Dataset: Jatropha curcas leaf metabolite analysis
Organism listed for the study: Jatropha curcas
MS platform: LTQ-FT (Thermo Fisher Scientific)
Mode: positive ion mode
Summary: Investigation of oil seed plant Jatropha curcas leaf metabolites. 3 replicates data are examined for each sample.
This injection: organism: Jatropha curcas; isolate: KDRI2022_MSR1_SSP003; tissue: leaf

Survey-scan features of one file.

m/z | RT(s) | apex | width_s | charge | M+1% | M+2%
311.996 | 2421 | 1.1e4 | 6 | - | - | -
973.463 | 2421 | 5.4e3 | 10 | - | - | -
305.135 | 2421 | 4.8e3 | 8 | - | - | -
600.318 | 2421 | 4.3e3 | 10 | - | - | -
677.395 | 2421 | 2.8e3 | 17 | - | - | -
536.335 | 2423 | 2.0e4 | 8 | - | - | -
541.282 | 2423 | 9.2e3 | 38 | - | - | -
304.641 | 2423 | 8.2e3 | 16 | - | - | -
968.509 | 2423 | 5.8e3 | 10 | - | - | -
583.291 | 2423 | 4.8e3 | 12 | - | - | -
208.039 | 2426 | 4.4e3 | 14 | - | - | -
671.326 | 2428 | 4.3e3 | 10 | - | - | -
666.370 | 2428 | 3.5e3 | 12 | - | - | -
236.184 | 2430 | 1.9e4 | 46 | - | - | -
311.001 | 2430 | 6.7e3 | 60 | - | - | -
309.004 | 2430 | 6.7e3 | 21 | - | - | -
405.208 | 2430 | 5.8e3 | 28 | 2 | 39 | -
812.421 | 2430 | 5.7e3 | 16 | - | - | -
742.698 | 2430 | 4.9e3 | 21 | 3 | 71 | -
304.634 | 2432 | 7.6e3 | 33 | 2 | 63 | -
382.029 | 2432 | 6.0e3 | 68 | - | - | -
405.447 | 2432 | 4.7e3 | 21 | - | - | -
540.605 | 2432 | 2.8e3 | 14 | - | - | -
379.039 | 2433 | 1.9e4 | 29 | - | - | -
553.262 | 2433 | 8.3e3 | 53 | - | - | -
381.036 | 2433 | 8.1e3 | 29 | - | - | -
249.206 | 2433 | 6.8e3 | 53 | - | - | -
608.275 | 2433 | 3.8e3 | 16 | 2 | 68 | -
469.339 | 2436 | 3.3e3 | 101 | - | - | -
405.208 | 2438 | 5.1e3 | 13 | - | - | -
405.196 | 2438 | 4.4e3 | 31 | - | - | -
688.392 | 2438 | 3.8e3 | 8 | - | - | -
208.039 | 2438 | 2.9e3 | 16 | - | - | -
569.285 | 2440 | 1.0e4 | 11 | - | - | -
637.281 | 2440 | 9.5e3 | 9 | - | - | -
431.228 | 2440 | 6.8e3 | 9 | - | - | -
699.251 | 2440 | 4.5e3 | 8 | - | - | -
693.346 | 2440 | 3.9e3 | 13 | - | - | -
304.641 | 2442 | 1.3e4 | 27 | - | - | -
631.264 | 2442 | 1.2e4 | 13 | - | - | -
